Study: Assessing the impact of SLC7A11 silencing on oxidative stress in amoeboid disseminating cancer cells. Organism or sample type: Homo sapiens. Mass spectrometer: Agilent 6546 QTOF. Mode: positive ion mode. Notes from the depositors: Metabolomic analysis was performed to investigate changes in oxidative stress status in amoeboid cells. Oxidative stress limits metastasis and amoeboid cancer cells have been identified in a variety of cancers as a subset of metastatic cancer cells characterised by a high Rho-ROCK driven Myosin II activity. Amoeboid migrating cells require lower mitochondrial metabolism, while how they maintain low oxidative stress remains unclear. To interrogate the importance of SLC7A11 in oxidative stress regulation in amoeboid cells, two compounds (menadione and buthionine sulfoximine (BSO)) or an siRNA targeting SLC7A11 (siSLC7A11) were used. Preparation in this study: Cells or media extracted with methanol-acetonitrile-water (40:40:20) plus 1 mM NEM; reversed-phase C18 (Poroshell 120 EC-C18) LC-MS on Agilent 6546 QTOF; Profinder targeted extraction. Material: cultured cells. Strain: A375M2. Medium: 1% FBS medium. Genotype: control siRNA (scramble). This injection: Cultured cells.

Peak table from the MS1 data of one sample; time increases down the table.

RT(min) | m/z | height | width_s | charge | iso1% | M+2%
7.58 | 432.824 | 2.7e3 | 9 | - | - | -
7.60 | 230.048 | 5.1e3 | 4 | - | - | -
7.60 | 247.074 | 4.4e3 | 4 | - | - | -
7.60 | 450.825 | 3.8e3 | 26 | - | - | -
7.60 | 233.099 | 3.5e3 | 8 | - | - | -
7.62 | 120.953 | 4.3e3 | 18 | - | - | -
7.62 | 764.787 | 4.3e3 | 31 | - | - | -
7.62 | 574.839 | 3.4e3 | 45 | - | - | -
7.62 | 227.100 | 2.9e3 | 39 | - | - | -
7.62 | 356.881 | 2.9e3 | 41 | - | - | -
7.63 | 174.978 | 6.2e3 | 16 | - | - | -
7.63 | 129.946 | 4.8e3 | 14 | - | - | -
7.63 | 105.953 | 4.0e3 | 9 | - | - | -
7.63 | 444.804 | 4.0e3 | 9 | - | - | -
7.63 | 220.944 | 3.7e3 | 117 | - | - | -
7.63 | 462.842 | 3.6e3 | 61 | - | - | -
7.65 | 890.657 | 3.2e3 | 59 | - | - | -
7.65 | 388.839 | 2.9e3 | 64 | - | - | -
7.65 | 314.841 | 2.7e3 | 41 | - | - | -
7.65 | 634.765 | 2.6e3 | 23 | - | - | -
7.67 | 824.723 | 3.6e3 | 22 | - | - | -
7.67 | 868.680 | 2.9e3 | 34 | - | - | -
7.68 | 231.016 | 4.7e3 | 18 | - | - | -
7.68 | 216.913 | 3.6e3 | 65 | - | - | -
7.68 | 472.800 | 3.3e3 | 17 | - | - | -
7.68 | 160.988 | 3.0e3 | 10 | - | - | -
7.68 | 1000.680 | 2.8e3 | 42 | - | - | -
7.68 | 846.679 | 2.6e3 | 11 | - | - | -
7.70 | 846.697 | 4.3e3 | 49 | - | - | -
7.70 | 226.896 | 3.8e3 | 12 | - | - | -
7.70 | 180.940 | 3.7e3 | 162 | - | - | -
7.70 | 590.812 | 3.0e3 | 10 | - | - | -
7.70 | 780.761 | 2.9e3 | 22 | - | - | -
7.72 | 418.867 | 5.7e3 | 15 | - | - | -
7.72 | 616.825 | 3.1e3 | 49 | - | - | -
7.72 | 246.945 | 2.9e3 | 51 | - | - | -
7.73 | 764.793 | 4.1e3 | 8 | - | - | -
7.73 | 434.861 | 3.1e3 | 4 | - | - | -
7.73 | 742.812 | 2.9e3 | 15 | - | - | -
7.75 | 236.910 | 7.1e3 | 27 | - | - | -
7.75 | 804.717 | 2.6e3 | 15 | - | - | -
7.77 | 138.091 | 4.2e3 | 9 | - | - | -
7.77 | 572.849 | 3.1e3 | 14 | - | - | -
7.78 | 380.866 | 4.4e3 | 7 | - | - | -
7.78 | 313.884 | 3.7e3 | 54 | - | - | -
7.78 | 922.022 | 3.5e3 | 13 | - | - | -
7.78 | 786.778 | 3.3e3 | 20 | - | - | -
7.78 | 413.850 | 3.2e3 | 15 | - | - | -
7.78 | 574.832 | 3.1e3 | 47 | - | - | -
7.78 | 162.919 | 2.9e3 | 117 | - | - | -
7.78 | 840.668 | 2.7e3 | 23 | - | - | -
7.80 | 186.112 | 4.3e3 | 12 | - | - | -
7.80 | 978.693 | 3.5e3 | 31 | - | - | -
7.80 | 764.770 | 3.5e3 | 8 | - | - | -
7.80 | 518.800 | 3.2e3 | 47 | - | - | -
7.80 | 1022.653 | 2.8e3 | 22 | - | - | -
7.80 | 177.904 | 2.7e3 | 23 | - | - | -
7.82 | 642.742 | 4.7e3 | 18 | - | - | -
7.82 | 472.791 | 4.5e3 | 113 | - | - | -
7.82 | 664.728 | 3.2e3 | 12 | - | - | -
7.82 | 432.821 | 2.8e3 | 21 | - | - | -
7.83 | 376.842 | 3.1e3 | 138 | - | - | -
7.83 | 409.853 | 3.0e3 | 12 | - | - | -
7.83 | 334.863 | 2.6e3 | 36 | - | - | -
7.85 | 626.784 | 4.2e3 | 9 | - | - | -
7.85 | 748.818 | 3.1e3 | 40 | - | - | -
7.85 | 216.917 | 2.7e3 | 10 | - | - | -
7.85 | 524.815 | 2.6e3 | 32 | - | - | -
7.85 | 604.809 | 2.6e3 | 32 | - | - | -
7.87 | 420.856 | 5.1e3 | 115 | - | - | -
7.87 | 612.785 | 3.3e3 | 147 | - | - | -
7.87 | 540.778 | 2.6e3 | 54 | - | - | -
7.88 | 195.112 | 7.2e3 | 5 | - | - | -
7.88 | 594.849 | 3.5e3 | 7 | - | - | -
7.88 | 302.903 | 3.4e3 | 12 | - | - | -
7.88 | 241.117 | 2.9e3 | 4 | - | - | -
7.88 | 862.674 | 2.8e3 | 27 | - | - | -
7.88 | 263.099 | 2.7e3 | 4 | - | - | -
7.88 | 545.950 | 2.7e3 | 26 | - | - | -
7.90 | 198.962 | 5.0e3 | 190 | - | - | -
7.90 | 394.840 | 3.9e3 | 14 | - | - | -
7.90 | 818.699 | 3.4e3 | 109 | - | - | -
7.92 | 340.846 | 3.9e3 | 15 | - | - | -
7.92 | 226.897 | 3.9e3 | 36 | - | - | -
7.93 | 225.902 | 5.3e3 | 47 | - | - | -
7.93 | 654.762 | 4.5e3 | 10 | - | - | -
7.93 | 510.829 | 3.8e3 | 8 | - | - | -
7.93 | 545.948 | 3.2e3 | 30 | - | - | -
7.93 | 396.829 | 3.1e3 | 120 | - | - | -
7.95 | 396.892 | 6.5e3 | 24 | - | - | -
7.95 | 245.185 | 5.5e3 | 4 | - | - | -
7.95 | 802.735 | 5.4e3 | 34 | - | - | -
7.95 | 676.743 | 2.9e3 | 9 | - | - | -
7.97 | 552.863 | 3.0e3 | 38 | - | - | -
7.97 | 269.109 | 2.9e3 | 8 | - | - | -
7.97 | 830.730 | 2.8e3 | 70 | - | - | -
7.97 | 166.086 | 2.7e3 | 4 | - | - | -
7.98 | 632.788 | 7.1e3 | 93 | - | - | -
7.98 | 375.905 | 3.5e3 | 18 | - | - | -
7.98 | 130.065 | 3.0e3 | 18 | - | - | -
